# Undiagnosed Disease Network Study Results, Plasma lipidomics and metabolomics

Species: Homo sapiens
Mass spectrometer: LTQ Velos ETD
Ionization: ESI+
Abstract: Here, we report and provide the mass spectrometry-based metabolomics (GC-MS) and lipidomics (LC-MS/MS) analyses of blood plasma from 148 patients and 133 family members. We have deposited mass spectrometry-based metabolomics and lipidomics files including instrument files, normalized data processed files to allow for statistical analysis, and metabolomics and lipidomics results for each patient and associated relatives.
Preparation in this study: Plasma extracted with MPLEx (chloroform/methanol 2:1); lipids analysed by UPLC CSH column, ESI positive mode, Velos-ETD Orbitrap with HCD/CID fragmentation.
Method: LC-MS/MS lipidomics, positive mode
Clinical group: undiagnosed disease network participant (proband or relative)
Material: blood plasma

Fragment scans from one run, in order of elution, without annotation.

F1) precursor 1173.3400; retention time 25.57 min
(517.6741,203)
(550.6197,184)
(667.5063,152)
(668.4907,192)
(689.7010,161)
(744.4925,185)
(825.7794,154)
(918.6746,209)
(919.7352,176)
(920.7443,423)
(945.1767,304)
(967.9160,192)
(996.2100,294)
(1086.0176,278)
(1087.9031,202)
(1111.5498,242)
(1112.7118,150)
(1113.7704,320)
(1116.1832,187)
(1137.1962,501)
(1154.8453,1000)
(1155.7914,554)

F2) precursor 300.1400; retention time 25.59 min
(137.0752,31)
(141.1783,63)
(152.1690,32)
(176.1044,86)
(178.0923,45)
(181.9471,151)
(188.9291,62)
(224.2165,148)
(227.0446,98)
(242.1210,25)
(258.2422,280)
(264.1509,86)
(265.2644,141)
(269.3304,70)
(282.2809,519)
(283.2224,1000)

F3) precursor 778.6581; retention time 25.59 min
(111.0894,49)
(193.0161,69)
(209.0113,197)
(211.0275,70)
(221.0488,691)
(225.0063,143)
(227.0228,165)
(237.0430,1000)
(239.0589,633)
(242.1173,47)
(253.0379,516)
(255.0544,257)
(271.0489,390)
(379.2285,51)
(401.4559,65)
(477.9806,46)
(491.3459,82)
(555.6477,53)
(580.0383,55)
(654.6168,125)
(684.0398,55)
(760.5873,56)

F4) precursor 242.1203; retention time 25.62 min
(114.0213,22)
(123.0437,26)
(126.0692,30)
(136.1283,17)
(142.1094,23)
(156.8275,21)
(169.0922,77)
(171.0379,22)
(173.1115,21)
(178.1263,22)
(180.9933,37)
(182.0049,1000)
(183.0323,148)
(183.9892,90)
(186.0168,37)
(197.1388,21)
(199.0990,20)
(200.1248,130)
(205.1542,28)
(214.1204,34)
(223.9841,367)
(224.9871,122)

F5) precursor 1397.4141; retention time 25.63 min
(683.1526,21)
(1053.2139,37)
(1056.0300,21)
(1125.4083,23)
(1126.2764,19)
(1127.1637,95)
(1145.7413,22)
(1215.9238,19)
(1313.2169,36)
(1321.1688,18)
(1323.9252,39)
(1334.5946,19)
(1335.2607,24)
(1337.2684,22)
(1338.2179,18)
(1347.0295,25)
(1347.7322,37)
(1349.0909,1000)
(1362.0397,29)
(1362.9537,18)
(1379.8937,80)
(1380.7703,122)

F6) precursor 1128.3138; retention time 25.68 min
(147.0656,149)
(149.0449,667)
(167.0560,116)
(207.0328,193)
(221.0844,1000)
(225.0435,495)
(239.0951,202)
(266.9995,219)
(281.0514,776)
(285.0101,411)
(299.0617,540)
(324.9878,65)
(326.9629,64)
(341.0179,747)
(344.9771,128)
(355.0699,821)
(359.0287,624)
(400.9847,203)
(415.0372,305)
(418.9987,71)
(429.0876,129)
(1110.8398,340)

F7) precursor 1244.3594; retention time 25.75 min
(978.1124,57)
(1000.7360,39)
(1111.9714,31)
(1113.3093,89)
(1193.8800,124)
(1196.5870,100)
(1214.0840,49)
(1225.8866,1000)
(1227.0363,385)

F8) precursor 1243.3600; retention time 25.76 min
(302.0917,45)
(357.1922,31)
(449.5258,86)
(899.9457,33)
(933.3954,62)
(976.6950,52)
(988.9551,68)
(1062.5680,74)
(1066.9922,29)
(1110.6327,113)
(1118.0281,133)
(1141.6508,20)
(1183.7346,70)
(1212.3882,42)
(1224.9326,1000)
(1225.8844,251)

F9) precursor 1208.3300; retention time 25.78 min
(280.9550,385)
(282.0683,367)
(283.0413,362)
(283.9646,244)
(324.9437,176)
(326.9127,190)
(341.9859,201)
(342.9764,405)
(354.9847,299)
(356.0721,343)
(356.9901,694)
(358.1249,310)
(428.9752,634)
(430.0361,523)
(431.0520,1000)
(432.0579,379)
(433.0826,443)
(503.0382,193)
(505.0251,372)
(506.0918,358)
(506.9348,383)
(1174.9885,189)

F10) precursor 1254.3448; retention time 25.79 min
(535.5347,215)
(744.6639,230)
(872.3387,591)
(900.2329,404)
(938.8758,282)
(1022.3002,182)
(1028.6088,533)
(1092.6342,311)
(1100.7625,310)
(1123.2203,239)
(1155.1489,291)
(1170.8138,220)
(1193.0482,395)
(1194.9523,779)
(1203.8390,541)
(1206.8816,226)
(1209.8982,145)
(1212.3221,237)
(1223.2970,149)
(1228.1849,167)
(1237.0266,591)
(1237.8657,1000)

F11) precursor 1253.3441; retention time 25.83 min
(919.9368,99)
(936.1187,105)
(960.3877,241)
(968.5901,114)
(1019.6804,128)
(1121.9258,189)
(1137.9647,151)
(1147.8654,108)
(1161.7981,229)
(1165.9425,121)
(1178.0074,91)
(1180.0134,102)
(1193.9255,386)
(1194.9039,144)
(1195.5289,234)
(1196.6912,222)
(1207.9409,311)
(1213.6823,184)
(1223.8844,179)
(1224.6083,244)
(1235.7749,1000)
(1236.7941,811)

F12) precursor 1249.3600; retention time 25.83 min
(573.2504,199)
(625.6022,255)
(645.5747,406)
(719.4723,264)
(822.4191,215)
(845.5089,311)
(1021.7974,289)
(1113.5653,190)
(1132.1985,349)
(1186.7889,227)
(1188.1099,293)
(1189.0314,760)
(1191.4634,321)
(1192.7739,531)
(1203.0952,292)
(1203.9357,861)
(1210.6725,417)
(1213.3235,297)
(1213.9814,292)
(1231.0349,1000)
(1231.7224,975)
(1235.1448,223)

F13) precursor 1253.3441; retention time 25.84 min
(918.6608,141)
(949.1514,102)
(1029.5958,83)
(1068.0328,78)
(1072.4377,80)
(1120.6014,218)
(1121.3148,91)
(1144.8533,110)
(1149.9393,79)
(1150.9333,111)
(1162.8763,102)
(1163.6121,103)
(1164.9734,166)
(1168.7908,79)
(1192.9956,280)
(1194.1587,212)
(1209.0919,77)
(1212.7614,91)
(1216.9039,172)
(1217.9718,90)
(1234.8745,1000)
(1235.9302,426)

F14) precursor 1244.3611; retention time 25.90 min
(447.2974,62)
(836.8044,119)
(896.8694,52)
(897.5400,60)
(1008.9515,94)
(1013.8517,61)
(1041.2195,66)
(1069.9799,92)
(1071.0690,195)
(1098.3176,56)
(1112.5575,89)
(1113.3472,79)
(1135.9117,144)
(1155.1952,211)
(1169.9790,125)
(1182.7084,186)
(1183.7153,153)
(1185.2621,135)
(1207.7213,73)
(1209.7360,81)
(1226.6948,964)
(1227.8505,1000)

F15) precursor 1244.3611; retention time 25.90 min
(578.2632,43)
(640.5287,60)
(662.5270,37)
(767.5500,75)
(998.1185,37)
(1055.9352,65)
(1058.8436,44)
(1111.5920,33)
(1119.0482,39)
(1124.4788,36)
(1159.0339,67)
(1169.9713,69)
(1172.5964,72)
(1185.0900,87)
(1191.2897,100)
(1206.9216,163)
(1208.4098,160)
(1209.8778,41)
(1214.9196,45)
(1225.9553,1000)
(1226.8945,879)
(1235.3082,88)

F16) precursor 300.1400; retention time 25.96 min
(106.1087,144)
(162.8211,83)
(186.2090,30)
(208.0276,20)
(212.2720,94)
(222.0494,57)
(225.2391,32)
(240.0587,74)
(242.0737,294)
(245.1138,209)
(257.8488,227)
(259.0692,27)
(265.0977,33)
(272.1281,86)
(282.1134,515)
(283.1292,1000)

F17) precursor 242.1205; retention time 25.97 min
(98.1104,21)
(113.0993,33)
(127.8303,35)
(142.0579,29)
(153.0865,23)
(167.1342,45)
(169.1274,89)
(179.2176,23)
(181.9253,1000)
(183.0321,209)
(184.0861,68)
(185.1977,26)
(190.9874,38)
(195.0979,20)
(196.1126,22)
(198.0981,21)
(200.0391,124)
(206.1617,71)
(208.1486,24)
(214.2086,67)
(224.1024,344)
(225.0324,100)

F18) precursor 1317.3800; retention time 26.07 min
(359.2228,240)
(838.4720,363)
(961.4134,203)
(1036.7100,248)
(1047.9281,742)
(1111.0603,584)
(1141.5535,259)
(1184.7039,353)
(1206.9786,346)
(1228.9050,288)
(1242.7972,184)
(1247.2152,344)
(1260.1732,726)
(1261.1333,408)
(1266.2955,185)
(1266.8976,118)
(1267.9618,438)
(1271.7255,489)
(1274.3219,361)
(1279.2194,188)
(1299.0454,1000)
(1299.8101,398)

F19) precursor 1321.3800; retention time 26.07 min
(433.2279,121)
(863.7717,89)
(934.7897,179)
(969.6161,328)
(1090.9664,111)
(1187.3296,386)
(1188.3984,107)
(1202.8088,867)
(1220.1454,293)
(1233.0409,679)
(1262.6962,223)
(1266.1409,207)
(1279.3661,608)
(1285.8674,401)
(1303.1288,1000)
(1303.8502,261)

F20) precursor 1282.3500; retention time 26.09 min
(281.0309,354)
(281.9894,255)
(283.0219,338)
(326.9914,264)
(341.0837,343)
(342.0967,275)
(342.9856,351)
(344.0159,225)
(355.0520,848)
(356.0836,812)
(357.0646,1000)
(358.0993,584)
(359.0956,380)
(429.1205,634)
(430.0569,725)
(431.0428,727)
(432.0609,477)
(433.1319,404)
(503.1362,214)
(504.2372,466)
(505.1552,476)
(506.0992,453)

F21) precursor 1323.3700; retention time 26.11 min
(519.4646,241)
(974.8948,226)
(980.1116,703)
(1009.3772,308)
(1034.4347,661)
(1052.1890,361)
(1078.9146,238)
(1081.0590,240)
(1121.9690,364)
(1131.5253,326)
(1186.1580,257)
(1236.0254,653)
(1238.4009,310)
(1263.3440,311)
(1268.8979,374)
(1272.6962,227)
(1274.1654,554)
(1275.1716,241)
(1293.0333,254)
(1294.0277,444)
(1305.2974,1000)
(1306.0742,445)

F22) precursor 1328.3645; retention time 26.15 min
(839.6162,204)
(858.5209,158)
(899.8898,133)
(1005.2142,137)
(1038.7709,187)
(1065.0873,290)
(1066.0427,270)
(1130.5829,143)
(1139.9620,495)
(1168.7130,223)
(1193.5608,159)
(1197.9696,134)
(1214.0321,254)
(1242.8175,152)
(1266.5153,312)
(1267.9110,185)
(1268.6292,253)
(1287.9611,129)
(1292.1282,331)
(1293.1298,421)
(1310.8687,1000)
(1312.1246,928)

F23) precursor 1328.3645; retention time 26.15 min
(368.3029,146)
(809.8813,138)
(910.0297,131)
(991.7601,206)
(1024.2513,149)
(1068.4838,158)
(1091.9677,227)
(1130.2577,138)
(1146.0118,151)
(1196.8425,179)
(1197.6765,141)
(1240.0007,130)
(1247.2606,156)
(1254.1522,259)
(1267.9471,266)
(1268.8761,367)
(1284.0331,299)
(1297.6809,242)
(1298.5841,169)
(1300.8743,147)
(1310.0186,281)
(1310.9106,1000)

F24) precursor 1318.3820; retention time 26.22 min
(600.7842,227)
(646.6123,154)
(723.7605,331)
(951.3589,139)
(980.9702,168)
(1007.7769,155)
(1032.7051,282)
(1034.1826,176)
(1034.8682,141)
(1059.9559,166)
(1084.4919,363)
(1149.1520,116)
(1149.9607,109)
(1204.8102,266)
(1259.2576,209)
(1264.0601,235)
(1268.7639,192)
(1277.1963,148)
(1283.5559,268)
(1284.3837,136)
(1301.0093,1000)
(1302.0016,507)

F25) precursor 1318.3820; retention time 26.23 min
(574.6823,62)
(668.6184,150)
(839.8173,201)
(933.2465,88)
(981.0971,76)
(984.0025,298)
(1006.7935,404)
(1055.2794,93)
(1185.9744,272)
(1187.8616,87)
(1199.2521,89)
(1226.1045,123)
(1230.2438,131)
(1258.8755,95)
(1266.9554,166)
(1268.0648,169)
(1272.8960,100)
(1282.2321,302)
(1284.4388,72)
(1286.9783,109)
(1300.1818,1000)
(1301.0002,472)

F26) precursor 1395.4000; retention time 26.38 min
(730.4393,240)
(1035.1401,281)
(1125.6571,180)
(1127.1714,314)
(1143.9144,394)
(1256.3794,263)
(1258.9657,122)
(1281.6791,59)
(1282.3197,307)
(1289.1179,151)
(1297.4297,187)
(1309.0450,303)
(1333.3336,228)
(1335.2888,127)
(1346.2831,83)
(1360.0635,189)
(1376.9365,1000)
(1377.7574,567)
(1378.7216,149)

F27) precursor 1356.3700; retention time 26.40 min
(142.1633,339)
(149.0446,1000)
(161.9883,301)
(221.0844,707)
(225.0419,875)
(227.0392,562)
(281.0530,491)
(283.0505,413)
(301.0616,437)
(327.9551,314)
(342.0169,332)
(352.3188,319)
(357.0622,302)
(360.0220,376)
(376.3390,307)
(402.9868,294)
(450.9771,309)
(848.4962,364)
(850.1308,305)
(957.7121,347)
(1129.9110,301)
(1136.7280,416)

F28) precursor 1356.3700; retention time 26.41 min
(281.0447,331)
(283.0119,198)
(326.0040,305)
(326.9945,225)
(340.9785,463)
(342.0358,231)
(342.9478,326)
(344.0010,305)
(355.0814,600)
(356.0744,539)
(357.0804,1000)
(358.0662,376)
(359.0850,281)
(429.0434,608)
(430.0577,754)
(431.1483,992)
(432.1506,518)
(433.1646,580)
(503.0749,211)
(504.1230,271)
(505.0688,406)
(506.1475,254)

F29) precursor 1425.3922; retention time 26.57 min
(147.0660,219)
(149.0450,937)
(207.0328,264)
(221.0845,1000)
(222.0861,175)
(225.0432,839)
(239.0950,235)
(266.9993,239)
(281.0516,831)
(282.0525,232)
(283.0506,141)
(285.0099,459)
(299.0621,605)
(300.0622,140)
(341.0178,598)
(342.0196,165)
(344.9765,214)
(355.0705,568)
(356.0706,170)
(359.0289,504)
(400.9861,227)
(415.0379,175)

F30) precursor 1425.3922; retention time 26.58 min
(147.0657,228)
(149.0450,751)
(207.0326,287)
(221.0846,1000)
(225.0433,919)
(226.0420,142)
(239.0952,325)
(266.9993,300)
(281.0514,936)
(282.0512,185)
(285.0101,460)
(299.0623,702)
(326.9653,149)
(341.0179,750)
(342.0190,211)
(344.9772,213)
(355.0704,641)
(356.0703,187)
(359.0290,542)
(360.0299,156)
(400.9848,248)
(415.0370,255)

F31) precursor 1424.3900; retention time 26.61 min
(294.9631,16)
(295.6815,24)
(324.9828,118)
(327.0436,120)
(340.9403,375)
(344.9491,25)
(355.0118,764)
(358.9305,86)
(369.1203,72)
(399.0735,17)
(401.1966,13)
(415.0745,98)
(428.9937,1000)
(443.0977,16)
(502.9764,435)
(577.0289,54)
(651.0437,36)
(1169.3535,36)
(1185.0409,17)
(1390.0858,24)
(1390.9077,32)
(1407.0868,25)

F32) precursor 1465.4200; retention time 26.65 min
(630.2764,203)
(926.8090,101)
(1085.0432,327)
(1129.9871,523)
(1205.2371,1000)
(1263.0521,705)
(1333.3229,100)
(1391.7163,383)
(1398.2120,173)
(1400.0795,81)
(1401.0488,600)
(1405.5686,654)
(1447.1534,529)
(1448.1234,503)
(1449.0540,227)
(1462.7235,451)

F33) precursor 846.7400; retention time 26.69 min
(545.4431,15)
(546.4879,54)
(547.4781,157)
(548.4894,326)
(549.4980,348)
(550.5049,62)
(551.5104,46)
(572.4940,16)
(573.5036,41)
(574.4881,62)
(575.5436,79)
(599.5461,57)
(600.5082,237)
(601.5181,330)
(602.6056,15)
(603.5726,20)
(811.6785,92)
(828.9363,79)
(829.6927,1000)

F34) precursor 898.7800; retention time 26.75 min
(597.4993,15)
(598.5168,45)
(599.5005,160)
(600.4539,350)
(601.4265,353)
(602.4385,35)
(603.4467,37)
(863.6226,49)
(880.9079,226)
(881.6674,1000)

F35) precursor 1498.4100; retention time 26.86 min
(325.0927,85)
(326.8323,36)
(340.9522,139)
(345.0265,94)
(354.9589,1000)
(359.7180,49)
(400.7720,56)
(414.8253,223)
(429.0880,742)
(489.0912,194)
(503.0728,587)
(1243.0961,29)
(1258.7161,170)
(1357.5414,95)
(1463.8074,96)
(1464.8939,160)
(1479.9869,132)

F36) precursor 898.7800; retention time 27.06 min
(270.2404,24)
(287.2660,42)
(288.2368,47)
(313.3386,30)
(574.6222,28)
(575.5426,299)
(576.5278,875)
(577.5048,766)
(578.5176,30)
(579.5217,29)
(598.5333,35)
(599.5101,73)
(600.5267,123)
(601.5262,129)
(602.5286,23)
(603.6021,44)
(623.4908,49)
(624.5194,165)
(625.5098,193)
(863.7429,87)
(880.7383,149)
(881.7347,1000)

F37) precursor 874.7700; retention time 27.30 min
(313.2734,10)
(573.4149,34)
(574.4277,96)
(575.4772,193)
(576.4773,302)
(577.4709,352)
(578.4982,115)
(579.4828,112)
(599.4722,77)
(600.4688,278)
(601.4547,328)
(602.5161,31)
(603.4916,41)
(839.6013,107)
(856.8559,69)
(857.6923,1000)

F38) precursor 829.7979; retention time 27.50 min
(95.0853,81)
(109.1012,29)
(111.1162,21)
(121.1019,27)
(123.1170,32)
(126.1363,18)
(134.8787,17)
(139.1330,20)
(225.2209,112)
(254.2861,40)
(272.2956,58)
(299.2573,27)
(316.9378,21)
(336.6592,20)
(444.5189,16)
(523.4717,492)
(570.5478,1000)
(573.7363,17)
(589.0540,18)
(712.3063,19)
(738.0392,22)

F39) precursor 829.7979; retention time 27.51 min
(523.5088,483)
(524.4689,12)
(569.9652,120)
(570.5880,1000)
(571.4653,13)
(812.7267,58)

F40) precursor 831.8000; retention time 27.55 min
(95.0855,41)
(96.0880,13)
(97.1012,11)
(109.1013,34)
(111.1167,11)
(121.1019,14)
(123.1169,19)
(137.1325,10)
(225.2209,47)
(226.2249,46)
(255.2914,13)
(272.2976,31)
(273.2999,35)
(299.2593,13)
(523.4720,115)
(524.4761,352)
(525.4791,367)
(570.5483,215)
(571.5510,772)
(572.5544,1000)

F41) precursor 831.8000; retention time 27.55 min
(523.4475,114)
(524.4582,363)
(525.4572,333)
(549.4488,12)
(569.6992,12)
(570.5581,250)
(571.5524,861)
(572.5130,1000)
(575.4713,15)
(813.7070,10)
(814.7526,81)

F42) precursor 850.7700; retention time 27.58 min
(549.5469,305)
(550.5319,920)
(551.5092,1000)
(552.5078,105)
(553.5303,109)
(575.5322,144)
(576.5567,529)
(577.5312,683)
(578.5529,339)
(579.5389,362)
(603.6000,58)
(604.5464,193)
(605.5505,290)
(815.8005,16)
(832.9255,20)
(833.7936,255)

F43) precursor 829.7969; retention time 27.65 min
(95.0853,68)
(97.1014,11)
(109.1012,47)
(111.1171,18)
(121.1013,22)
(123.1169,29)
(135.1169,26)
(137.1327,15)
(207.2107,15)
(225.2215,104)
(254.2862,22)
(272.2968,69)
(299.2577,24)
(523.4723,460)
(524.4720,10)
(570.5480,1000)

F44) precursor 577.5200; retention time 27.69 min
(121.0454,75)
(123.0454,87)
(135.0435,145)
(137.1580,126)
(149.0536,112)
(151.0907,109)
(163.1210,93)
(165.1341,105)
(239.1366,590)
(245.2325,77)
(247.2439,238)
(263.2016,167)
(264.2785,167)
(265.2457,1000)
(313.2986,332)
(314.2788,112)
(319.2753,229)
(320.2798,287)
(321.2876,236)
(502.4826,87)
(503.4778,172)
(577.5129,501)

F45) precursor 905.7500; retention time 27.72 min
(597.4349,23)
(599.4240,62)
(601.4609,118)
(602.4404,23)
(603.4559,107)
(604.4534,47)
(605.4583,45)
(606.5668,25)
(607.5046,16)
(621.4338,204)
(622.5591,23)
(623.4402,1000)
(624.4240,71)
(625.4320,708)
(626.4758,45)
(627.4927,21)
(649.4541,81)
(887.6793,54)
(888.6761,22)

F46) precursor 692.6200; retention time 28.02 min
(147.1015,26)
(204.2186,55)
(234.1485,22)
(259.3011,28)
(369.4090,187)
(370.3676,1000)
(371.3102,643)
(491.2513,17)
(494.4222,29)
(507.2847,36)
(533.2428,17)
(536.2834,18)
(575.4276,28)
(604.7562,25)
(628.5398,31)
(631.7580,26)
(641.3520,24)
(644.0522,19)
(645.7089,23)
(660.4509,18)
(674.7255,96)
(675.5851,308)

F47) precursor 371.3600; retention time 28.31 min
(135.0560,343)
(136.0518,363)
(147.0739,303)
(148.0890,328)
(161.0868,382)
(162.1042,433)
(176.1474,280)
(190.1595,357)
(204.1552,390)
(205.2356,298)
(230.1971,364)
(234.2037,423)
(243.2447,391)
(244.2188,1000)
(245.2238,518)
(258.2216,569)
(259.2537,362)
(260.2538,663)
(261.3160,319)
(274.2477,448)
(288.2706,552)
(289.2700,375)

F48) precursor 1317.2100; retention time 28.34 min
(400.1771,59)
(1033.0936,52)
(1067.4744,58)
(1103.2124,34)
(1136.8154,94)
(1170.7340,76)
(1173.2181,38)
(1180.8053,42)
(1183.7551,129)
(1184.7949,129)
(1186.2250,50)
(1217.0984,78)
(1226.8699,179)
(1262.5135,38)
(1271.6696,113)
(1272.7753,64)
(1277.7279,66)
(1286.5654,157)
(1290.3899,37)
(1298.7614,1000)
(1299.6792,455)
(1300.6392,34)

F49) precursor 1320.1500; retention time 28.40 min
(542.7605,62)
(613.3646,86)
(810.2299,91)
(825.8447,49)
(889.8171,64)
(989.9599,164)
(1003.9346,110)
(1097.9451,177)
(1186.0820,176)
(1256.2007,80)
(1258.3356,129)
(1259.9901,317)
(1261.1283,66)
(1262.3029,56)
(1266.9088,68)
(1268.9764,52)
(1275.0699,221)
(1284.0526,118)
(1286.9836,59)
(1302.0077,1000)
(1302.8785,543)
(1308.3502,83)

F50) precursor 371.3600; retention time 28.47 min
(135.0021,391)
(135.9961,445)
(147.0114,372)
(148.0800,390)
(149.0483,365)
(161.0325,385)
(162.0557,528)
(190.0970,432)
(204.1156,429)
(216.1308,391)
(230.1292,402)
(234.1547,737)
(235.1570,464)
(244.1838,1000)
(245.1509,745)
(258.1845,610)
(259.1660,517)
(260.1808,544)
(261.2440,500)
(274.2273,493)
(288.2237,515)
(289.2318,594)

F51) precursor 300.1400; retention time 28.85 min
(99.0297,53)
(123.0396,151)
(128.0204,150)
(133.9923,141)
(169.1111,82)
(177.2099,112)
(185.8714,48)
(189.2112,77)
(198.9317,138)
(204.1920,295)
(223.2607,112)
(240.0962,850)
(241.2509,99)
(245.2570,151)
(254.2882,284)
(256.0078,122)
(259.0127,161)
(260.1572,101)
(265.3071,101)
(282.2809,1000)
(283.3141,829)
(292.2054,86)

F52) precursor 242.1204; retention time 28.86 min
(98.0461,67)
(122.0626,18)
(123.9303,22)
(137.0810,20)
(153.0107,18)
(154.1760,44)
(155.0118,26)
(160.9570,24)
(169.0093,143)
(181.9609,1000)
(182.8584,119)
(184.2169,112)
(196.1231,91)
(198.2031,26)
(200.0280,62)
(205.2314,45)
(206.0729,47)
(210.1093,18)
(213.1106,54)
(223.1796,84)
(224.0941,378)
(225.0396,174)

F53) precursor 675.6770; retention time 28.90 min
(303.9724,12)
(305.2470,761)
(306.2669,1000)
(307.2210,336)
(369.3557,64)
(370.3941,60)
(371.3403,41)
(395.1570,11)
(531.3174,12)
(545.3929,23)
(575.5314,13)
(587.4813,12)
(601.6166,10)
(615.4575,46)
(616.5864,14)
(617.3781,16)
(629.5840,22)
(631.3701,16)
(639.7354,22)
(656.8005,20)
(657.6350,169)
(658.5671,23)

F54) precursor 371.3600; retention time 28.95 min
(135.0515,296)
(136.0116,311)
(147.0417,262)
(148.0343,292)
(161.1082,340)
(162.0436,339)
(163.0877,262)
(189.1403,266)
(190.1180,376)
(204.1325,375)
(216.1439,470)
(230.1513,363)
(234.1823,368)
(243.2052,374)
(244.1701,1000)
(245.1584,443)
(258.1811,548)
(259.2138,421)
(260.1965,671)
(261.1690,309)
(274.2051,371)
(288.2058,488)

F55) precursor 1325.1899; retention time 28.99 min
(437.0107,387)
(451.1450,233)
(548.4113,143)
(673.6408,1000)
(674.5231,561)
(896.3651,127)
(949.6030,114)
(1055.2249,140)
(1070.5261,109)
(1072.0702,161)
(1087.8590,121)
(1162.2964,51)
(1208.8827,385)
(1239.7140,150)
(1264.8474,92)
(1275.9011,117)
(1288.9620,505)
(1294.0577,115)
(1294.9987,945)
(1297.8925,164)
(1308.0505,420)
(1312.9806,387)

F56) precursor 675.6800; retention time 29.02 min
(149.1288,10)
(173.1970,13)
(305.2509,848)
(306.2747,1000)
(307.2264,370)
(369.4419,178)
(370.3447,50)
(371.3318,36)
(425.7144,10)
(502.7280,11)
(601.5799,28)
(615.4344,24)
(617.6396,18)
(657.6199,86)
(658.3777,22)

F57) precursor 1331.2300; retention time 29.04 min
(673.8203,285)
(680.6188,522)
(726.5909,173)
(894.9851,146)
(919.5382,151)
(926.7639,229)
(961.4061,212)
(1076.1003,148)
(1077.5239,150)
(1112.0347,145)
(1141.4320,230)
(1225.5186,144)
(1242.3159,149)
(1246.2383,214)
(1269.2844,161)
(1271.4983,323)
(1273.3478,267)
(1285.9326,562)
(1288.1198,165)
(1312.2262,487)
(1313.0543,1000)
(1313.8818,759)

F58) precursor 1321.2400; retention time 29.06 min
(483.2662,255)
(869.3996,325)
(958.3399,289)
(994.4764,289)
(1006.3715,438)
(1067.6066,380)
(1081.6368,326)
(1085.3951,212)
(1190.2043,240)
(1247.9547,216)
(1250.7183,207)
(1258.2684,235)
(1261.1637,745)
(1262.2249,403)
(1263.8560,219)
(1268.8988,404)
(1270.0499,211)
(1274.3522,416)
(1276.1501,244)
(1278.0060,665)
(1302.9185,1000)
(1303.8613,650)

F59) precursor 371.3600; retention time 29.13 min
(135.0533,520)
(136.0024,577)
(147.0712,479)
(148.0070,404)
(149.0144,547)
(161.1235,576)
(162.1129,865)
(190.1125,632)
(203.2072,486)
(204.1813,548)
(216.1148,478)
(230.2125,469)
(234.1290,708)
(244.2112,1000)
(245.1598,660)
(258.1506,563)
(259.1050,688)
(260.1718,658)
(261.1539,551)
(275.2027,575)
(288.2005,573)
(289.1752,640)

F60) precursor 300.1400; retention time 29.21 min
(82.9820,58)
(98.9564,103)
(112.0087,124)
(138.0970,72)
(139.9914,55)
(156.9988,82)
(159.1700,48)
(186.1708,50)
(195.9123,112)
(198.1753,136)
(209.2347,91)
(211.1992,51)
(213.0263,57)
(225.9010,93)
(227.2210,129)
(230.1893,46)
(240.0630,388)
(249.0946,117)
(255.1159,76)
(264.1622,53)
(282.2175,292)
(283.1162,1000)

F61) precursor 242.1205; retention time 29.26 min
(98.0734,89)
(137.1216,34)
(144.9445,27)
(156.1518,31)
(164.2096,20)
(168.1824,19)
(169.0563,93)
(169.8488,28)
(172.1245,18)
(181.9717,1000)
(182.9954,145)
(184.1384,41)
(196.1989,26)
(197.9938,23)
(199.2030,37)
(200.0489,148)
(200.9142,20)
(205.9244,102)
(207.1184,80)
(223.0390,104)
(224.1701,326)
(225.1794,213)

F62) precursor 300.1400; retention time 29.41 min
(82.9692,110)
(116.1425,65)
(147.8582,111)
(167.0457,46)
(170.9063,150)
(176.1499,101)
(178.2123,16)
(188.0902,41)
(190.0948,55)
(202.1165,32)
(203.1719,195)
(216.1234,39)
(226.2607,66)
(240.1365,165)
(241.1924,195)
(245.0936,122)
(246.2207,21)
(281.8284,105)
(282.9089,1000)

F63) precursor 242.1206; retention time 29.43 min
(98.0132,39)
(106.0572,41)
(119.8985,28)
(137.0341,23)
(142.0572,47)
(164.1911,31)
(166.1162,28)
(168.0481,48)
(169.1048,81)
(181.0232,111)
(181.9824,1000)
(182.9896,167)
(184.1317,81)
(196.1967,77)
(197.1233,38)
(200.0919,101)
(205.2220,30)
(206.0676,50)
(207.9855,26)
(223.1974,106)
(224.1535,384)
(225.1515,152)
